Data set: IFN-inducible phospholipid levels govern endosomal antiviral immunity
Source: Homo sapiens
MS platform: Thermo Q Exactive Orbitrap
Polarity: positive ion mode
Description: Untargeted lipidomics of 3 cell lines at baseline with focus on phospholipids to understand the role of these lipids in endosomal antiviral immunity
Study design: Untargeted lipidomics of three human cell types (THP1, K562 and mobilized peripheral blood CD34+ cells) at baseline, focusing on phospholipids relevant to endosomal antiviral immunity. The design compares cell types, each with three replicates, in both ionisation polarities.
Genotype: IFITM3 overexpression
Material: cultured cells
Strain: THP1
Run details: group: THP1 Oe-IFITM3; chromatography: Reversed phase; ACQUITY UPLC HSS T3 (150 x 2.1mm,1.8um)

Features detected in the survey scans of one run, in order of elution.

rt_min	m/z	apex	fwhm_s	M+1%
9.27	716.5550	4.2e4	3	-
9.27	260.1533	3.2e4	58	-
9.28	1006.6656	1.7e5	5	57
9.28	264.2679	1.4e5	5	-
9.28	909.5444	1.0e5	5	49
9.28	1041.7029	9.6e4	3	-
9.28	772.5489	9.0e4	8	45
9.28	903.5302	8.1e4	5	-
9.28	534.4518	7.6e4	13	35
9.28	922.4980	7.2e4	5	-
9.28	966.6998	3.7e4	3	-
9.28	768.4934	2.5e4	8	-
9.30	830.5686	3.7e5	9	55
9.30	694.4803	2.7e5	8	44
9.30	711.5402	1.7e5	5	-
9.30	579.5344	1.5e5	5	38
9.30	520.5087	1.1e5	5	-
9.30	538.5192	5.3e4	4	-
9.30	1062.6333	5.3e4	3	-
9.30	699.5525	4.3e4	5	-
9.30	813.6211	3.5e4	12	-
9.30	157.1700	2.4e4	62	-
9.30	719.5696	1.8e5	5	43
9.30	505.3999	1.2e5	13	44
9.30	340.3935	8.0e4	39	-
9.30	712.4908	6.7e4	18	50
9.30	658.5260	6.0e4	8	-
9.30	802.5596	3.4e4	3	-
9.33	447.3466	4.6e5	13	32
9.33	662.5114	4.1e5	9	42
9.33	776.5435	3.9e5	15	-
9.33	920.6210	3.0e5	4	52
9.33	643.5654	2.3e5	5	48
9.33	925.5772	7.8e4	4	-
9.33	218.0098	7.4e4	93	-
9.33	835.6164	6.8e4	3	63
9.33	548.4674	4.8e4	13	-
9.33	1249.8201	3.4e4	3	-
9.33	670.4808	3.1e4	4	-
9.33	684.4948	2.5e4	7	-
9.33	203.0877	2.3e4	4	-
9.33	255.2320	2.0e4	306	-
9.33	799.5438	3.1e5	5	50
9.33	469.3652	2.0e5	5	33
9.33	778.5673	1.2e5	3	-
9.33	724.5270	1.1e5	5	39
9.33	903.5951	1.0e5	4	-
9.33	748.5492	7.1e4	15	-
9.33	218.0322	6.5e4	86	-
9.33	1241.7714	5.4e4	4	-
9.33	238.0609	2.8e4	63	-
9.33	864.5731	2.5e4	4	-
9.33	160.1695	2.5e4	23	-
9.35	219.0300	2.0e5	115	-
9.35	810.5998	1.6e5	6	45
9.35	875.5995	1.5e5	5	51
9.35	914.5794	1.1e5	7	-
9.35	786.5637	1.0e5	5	45
9.35	615.5702	9.1e4	4	48
9.35	798.5242	5.5e4	15	-
9.35	991.8271	4.8e4	3	-
9.35	469.3290	4.5e4	7	-
9.35	710.4757	3.1e4	4	-
9.35	178.0498	2.4e4	23	-
9.36	909.6243	4.4e5	8	30
9.36	726.5421	3.3e5	7	48
9.36	891.5939	3.1e5	8	47
9.36	366.3728	2.6e5	5	-
9.36	688.4910	1.8e5	8	33
9.36	715.5743	1.7e5	7	55
9.36	618.5124	1.5e5	3	39
9.36	632.5287	1.3e5	5	-
9.36	340.3572	1.3e5	5	-
9.36	648.5230	9.7e4	3	-
9.36	553.3891	8.8e4	3	-
9.36	237.0406	3.8e4	53	-
9.36	761.5875	2.8e4	11	-
9.38	722.5717	8.2e4	11	-
9.38	427.3780	7.5e4	5	-
9.38	218.0699	6.3e4	93	-
9.38	485.4309	5.0e4	4	-
9.38	657.2333	4.6e4	10	-
9.38	859.5292	2.5e4	5	-
9.38	143.1453	2.4e4	12	-
9.39	738.5420	2.8e5	17	-
9.39	1210.8120	2.5e5	5	79
9.39	818.5088	1.0e5	4	-
9.39	1050.6915	6.4e4	5	53
9.39	749.5527	4.9e4	16	-
9.39	897.4937	4.7e4	5	-
9.39	873.4908	4.4e4	6	75
9.39	159.0329	3.6e4	481	-
9.41	852.6671	4.3e5	4	47
9.41	835.6407	3.6e5	5	48
9.41	1251.8383	1.8e5	5	81
9.41	564.4285	1.7e5	3	29
9.41	777.5464	1.2e5	10	-
9.41	856.5832	1.2e5	8	51
9.41	857.6234	1.2e5	4	62
9.41	794.5109	1.1e5	8	45
9.41	841.5758	7.4e4	13	34
9.41	605.4550	7.1e4	3	-
9.41	735.5723	6.8e4	15	-
9.41	818.5657	5.9e4	8	52
9.41	1285.8115	5.2e4	4	-
9.41	862.5523	4.0e4	7	-
9.41	228.2324	3.5e4	512	-
9.41	283.2634	2.8e4	369	-
9.41	720.4953	3.8e5	6	45
9.41	1263.8294	2.3e5	5	74
9.41	1237.8138	2.3e5	5	80
9.41	776.5886	2.0e5	12	-
9.41	736.5844	1.9e5	6	-
9.41	885.6096	1.7e5	5	-
9.41	824.5778	1.2e5	11	63
9.41	264.2683	9.6e4	3	-
9.41	774.5642	7.0e4	18	46
9.41	797.5901	4.4e4	9	-
9.41	863.5145	3.6e4	7	-
9.43	828.5488	3.4e5	5	47
9.43	844.6137	1.5e5	5	-
9.43	739.5458	1.3e5	17	-
9.43	812.6168	1.2e5	8	59
9.43	691.5739	1.0e5	5	37
9.43	700.5262	9.2e4	16	44
9.43	520.5085	8.4e4	3	-
9.43	847.4766	6.0e4	14	-
9.43	896.6175	5.2e4	5	-
9.43	873.6657	4.8e4	5	-
9.43	201.1598	4.1e4	337	-
9.43	206.9919	3.3e4	47	-
9.44	730.4796	6.4e4	6	-
9.44	766.5713	6.2e4	5	-
9.44	844.5259	6.1e4	7	-
9.44	369.3508	4.6e4	5	-
9.44	686.5576	4.0e4	3	-
9.44	713.5296	3.3e4	8	-
9.46	516.4259	9.5e4	4	-
9.46	619.5662	5.7e4	7	53
9.46	762.6003	5.4e4	8	-
9.47	934.6357	2.6e5	4	47
9.47	284.9720	2.3e5	56	-
9.47	760.4883	1.9e5	5	41
9.47	851.6001	1.7e5	4	-
9.47	820.5185	1.6e5	7	45
9.47	657.5817	1.5e5	4	54
9.47	594.4849	1.3e5	5	38
9.47	777.5914	1.2e5	10	-
9.47	300.9459	1.2e5	48	-
9.47	772.5951	1.1e5	6	-
9.47	591.5695	1.1e5	5	-
9.47	464.9522	9.4e4	5	-
9.47	184.0688	8.0e4	3	-
9.47	448.9781	8.0e4	10	-
9.47	530.9808	6.9e4	27	-
9.47	202.9692	6.8e4	51	-
9.47	433.0041	6.6e4	30	-
9.47	366.9751	6.1e4	41	-
9.47	351.0012	5.7e4	10	-
9.47	546.9553	5.7e4	38	-
9.47	899.6813	5.6e4	7	-
9.47	1483.1163	5.5e4	3	-
9.47	136.0618	4.9e4	484	-
9.47	375.2142	4.9e4	20	-
9.47	382.9491	4.6e4	28	-
9.47	480.9264	4.6e4	24	-
9.47	828.5092	4.5e4	11	-
9.47	848.4782	4.4e4	10	-
9.47	515.0076	4.1e4	13	-
9.47	635.4547	3.2e4	8	-
9.47	591.4294	3.0e4	7	-
9.47	220.0275	2.8e4	13	-
9.49	802.6052	3.7e5	6	49
9.49	1485.1365	3.4e5	4	88
9.49	1459.1197	1.9e5	5	83
9.49	1462.0774	1.5e5	6	100
9.49	1493.1256	1.4e5	5	96
9.49	1441.0747	1.2e5	4	82
9.49	748.5959	9.8e4	12	49
9.49	175.8912	9.2e4	5	-
9.49	723.0493	7.5e4	4	-
9.49	736.4894	6.8e4	11	-
9.49	1038.6924	6.6e4	3	85
9.49	1450.0825	6.5e4	8	-
9.49	819.5153	6.0e4	5	-
9.49	726.0607	4.6e4	4	-
9.49	141.1339	4.4e4	15	-
9.49	217.1112	3.9e4	85	-
9.49	125.1076	3.8e4	367	-
9.49	163.1328	3.4e4	40	-
9.49	1412.0593	2.7e5	4	78
9.49	1488.0950	2.2e5	8	78
9.49	732.0352	9.2e4	4	70
9.49	1447.1194	9.1e4	4	77
9.49	801.5442	7.8e4	6	-
9.49	1433.1010	7.0e4	4	-
9.49	141.1440	4.9e4	39	-
9.49	724.0282	4.3e4	3	-
9.49	1458.0949	4.0e4	5	-
9.49	176.1422	4.0e4	4	-
9.49	160.1331	3.7e4	58	-
9.49	676.4956	3.2e4	6	-
9.49	127.1278	2.9e4	26	-
9.51	746.5104	2.7e5	8	54
9.51	798.5639	1.3e5	6	51
9.51	852.6189	1.2e5	9	48
9.51	744.4942	1.1e5	5	40
9.51	425.3619	8.1e4	10	-
9.51	646.4800	5.8e4	5	-
9.51	804.5082	3.8e4	3	-
9.51	578.5220	3.1e4	13	-
9.52	1255.7871	4.6e5	5	66
9.52	828.6204	2.4e5	8	48
9.52	1468.1059	1.3e5	10	42
9.52	786.5622	1.1e5	6	62
9.52	1277.7698	9.4e4	5	90
9.52	1272.8140	8.4e4	5	63
9.52	760.5956	7.9e4	3	-
9.52	846.4780	7.1e4	13	-
9.52	461.3616	6.7e4	11	-
9.54	786.5014	2.2e5	6	57
9.54	684.4961	6.4e4	8	-
9.54	888.6405	4.6e4	3	-
9.54	672.5404	3.7e4	8	-
9.54	355.2878	3.0e4	7	-
9.55	1438.0798	3.8e5	5	93
9.55	1435.1203	3.4e5	5	83
9.55	858.5981	1.2e5	11	60
9.55	762.5013	1.0e5	5	43
9.55	819.6579	5.4e4	5	-
9.55	1408.0723	5.3e4	3	-
9.55	212.2008	4.2e4	58	-
9.55	623.5031	3.5e4	3	-
9.57	696.4957	3.9e5	6	42
9.57	702.5077	1.3e5	8	-
9.57	736.5617	1.1e5	5	-
9.57	830.5200	1.0e5	7	-
9.57	910.6352	6.6e4	5	-
9.57	848.6817	4.9e4	6	-
9.57	751.5738	4.6e4	3	-
9.57	775.6129	3.0e4	6	-
9.57	893.6088	2.6e4	3	-
9.57	770.5115	3.8e5	7	46
9.57	849.4927	1.4e5	7	68
9.57	1472.0678	1.4e5	6	86
9.57	744.0450	1.3e5	6	-
9.57	1476.0994	1.0e5	11	82
9.57	1434.0880	9.6e4	7	-
9.57	1487.0796	8.0e4	3	-
9.57	848.4921	7.7e4	6	-
9.57	633.5805	7.1e4	5	-
9.57	1109.3150	6.3e4	3	142
9.57	162.6766	5.5e4	5	-
9.57	852.5098	5.1e4	7	-
9.57	162.7881	4.6e4	5	-
9.57	817.5728	4.6e4	23	-
9.57	183.3867	3.7e4	7	-
9.57	174.1125	3.7e4	83	-
9.57	162.6728	2.5e4	3	-
9.59	890.6370	1.9e5	6	49
9.59	664.4900	1.4e5	5	41
9.59	849.6647	1.4e5	8	51
9.59	755.0369	1.2e5	5	-
9.59	670.4788	9.8e4	5	-
9.59	761.0125	8.8e4	4	83
9.59	183.1359	8.5e4	8	-
9.59	854.5658	8.4e4	4	-
9.59	833.6716	5.7e4	7	-
9.59	834.6697	5.0e4	8	-
9.59	752.0260	4.8e4	5	-
9.59	224.0258	4.2e4	40	-
9.59	839.5105	3.6e4	3	-
9.60	822.6105	3.3e5	5	50
9.60	800.5787	2.5e5	6	54
9.60	734.5093	2.2e5	8	56
9.60	672.4951	1.8e5	5	37
9.60	1496.0969	1.4e5	3	-
9.60	786.5360	1.0e5	5	-
9.60	1134.8234	6.0e4	4	-
9.60	731.9949	6.0e4	6	-
9.60	733.0926	5.2e4	5	-
9.60	1449.1085	5.1e4	5	-
9.60	467.4090	5.0e4	3	-
9.60	502.4457	4.7e4	4	-
9.60	863.6829	4.3e4	7	-
9.62	732.4843	3.5e5	8	47
9.62	1452.0978	2.7e5	3	80
9.62	820.5831	1.6e5	17	-
9.62	786.6135	9.8e4	3	-
9.63	778.6054	3.9e5	10	-
9.63	682.5604	3.8e5	5	45
9.63	736.5869	2.9e5	7	47
9.63	798.6115	1.2e5	14	47
9.63	1460.1038	1.2e5	5	94
9.63	727.5714	1.1e5	4	-
9.63	757.0524	9.7e4	5	-
9.63	520.5085	8.9e4	3	-
9.63	1473.1047	8.2e4	5	-
9.63	780.6115	7.4e4	8	-
9.63	155.1480	6.5e4	25	-
9.63	1122.8255	6.1e4	3	78
9.63	765.0353	6.0e4	3	-
9.63	204.9949	4.8e4	84	-
9.63	1133.8174	3.5e4	3	-
9.63	141.1276	3.1e4	72	-
9.65	1498.1193	2.6e5	6	83
9.65	772.5223	8.4e4	12	-
9.65	1423.0544	7.0e4	3	-
9.65	773.5258	6.7e4	6	99
9.65	774.5397	5.8e4	6	-
9.65	165.5673	5.3e4	5	-
9.65	1148.3350	4.8e4	5	111
9.65	165.6787	4.6e4	3	-
9.65	726.5398	4.3e4	4	-
9.65	1146.8231	3.5e4	6	-
9.65	161.0141	3.0e4	10	-
9.65	796.5241	4.1e5	6	57
9.65	830.5652	3.0e5	8	55
9.65	826.5927	1.6e5	5	44
9.65	856.5359	9.9e4	5	-
9.65	770.0590	9.5e4	5	-
9.65	787.0264	9.0e4	5	118
9.65	712.4872	9.0e4	6	39
9.65	636.4950	6.0e4	3	-
9.65	860.6881	5.7e4	6	-
9.65	883.6873	4.4e4	5	-
9.67	1478.1152	3.9e5	7	78
9.67	875.6811	1.8e5	8	61
9.67	189.6396	1.3e5	7	-
9.67	875.5066	1.3e5	6	59
9.67	1486.1219	1.2e5	8	109
9.67	1463.1329	9.9e4	7	-
9.67	889.6976	8.3e4	5	-
9.67	862.5516	8.2e4	5	60
9.67	757.9851	7.6e4	6	-
9.67	874.5106	6.5e4	5	-
9.67	759.1606	6.2e4	5	147
9.67	189.8905	5.8e4	7	-
9.67	874.6995	5.7e4	5	-
9.67	155.1607	5.2e4	45	-
9.67	458.3472	4.8e4	57	-
9.67	778.0421	3.9e4	5	-
9.68	1265.8433	3.7e5	4	74
9.68	779.6085	2.0e5	9	-
9.68	144.1382	1.2e5	222	-
9.68	264.2676	6.5e4	4	-
9.68	861.6649	6.2e4	5	-
9.68	304.2996	3.7e4	11	-
9.70	790.5316	4.5e5	3	-
9.70	1454.0531	3.0e5	5	87
9.70	859.6896	1.2e5	7	-
9.70	760.4631	1.1e5	5	46
9.70	660.4958	1.0e5	10	31
9.70	549.4858	7.7e4	5	-
9.70	359.2574	7.0e4	5	-
9.70	364.2604	6.9e4	3	-
9.70	164.4515	3.8e4	3	-
9.70	800.6255	4.5e5	7	51
9.70	892.6520	3.9e5	8	52
9.70	581.4915	2.1e5	5	44
9.70	823.6305	1.6e5	5	-
9.70	1442.0531	1.1e5	5	107
9.70	500.2766	1.0e5	5	-
9.70	482.2661	7.2e4	6	-
9.70	678.5063	7.0e4	8	-
9.70	779.4325	6.6e4	3	61
9.70	180.6254	6.3e4	3	-
9.70	163.1327	4.9e4	63	-
9.72	822.5392	2.6e5	9	-
9.72	1448.1010	1.5e5	9	86
9.72	136.9400	8.8e4	8	-
9.72	1488.1347	8.5e4	5	-
9.72	749.6018	7.9e4	5	-
9.72	856.5793	7.6e4	7	-
9.72	885.7059	7.3e4	12	74
9.72	783.0650	6.2e4	8	-
9.72	1420.0121	6.1e4	3	-
9.72	902.5234	5.4e4	7	-
9.72	183.1814	3.0e4	14	-
9.73	778.5726	4.1e5	14	49
9.73	268.9980	2.4e5	39	-
9.73	774.6120	2.0e5	5	-
9.73	1438.0209	2.0e5	5	89
9.73	1468.0710	2.0e5	6	86
9.73	186.9951	1.2e5	7	-
9.73	821.5865	9.7e4	16	-
9.73	196.1436	9.0e4	8	-
9.73	202.9690	7.9e4	3	-
9.73	218.9430	6.9e4	8	-
9.73	871.6871	5.4e4	5	-
9.73	888.5677	4.8e4	6	-
9.73	915.7131	4.6e4	3	-
9.73	196.3944	4.3e4	7	-
9.73	480.9260	4.3e4	7	-
9.73	900.7176	4.0e4	4	-
9.73	137.0960	3.9e4	69	-
9.73	800.0365	3.3e4	6	-
9.75	738.5034	2.9e5	6	44
9.75	1474.1210	2.7e5	7	85
9.75	575.4999	1.8e5	5	48
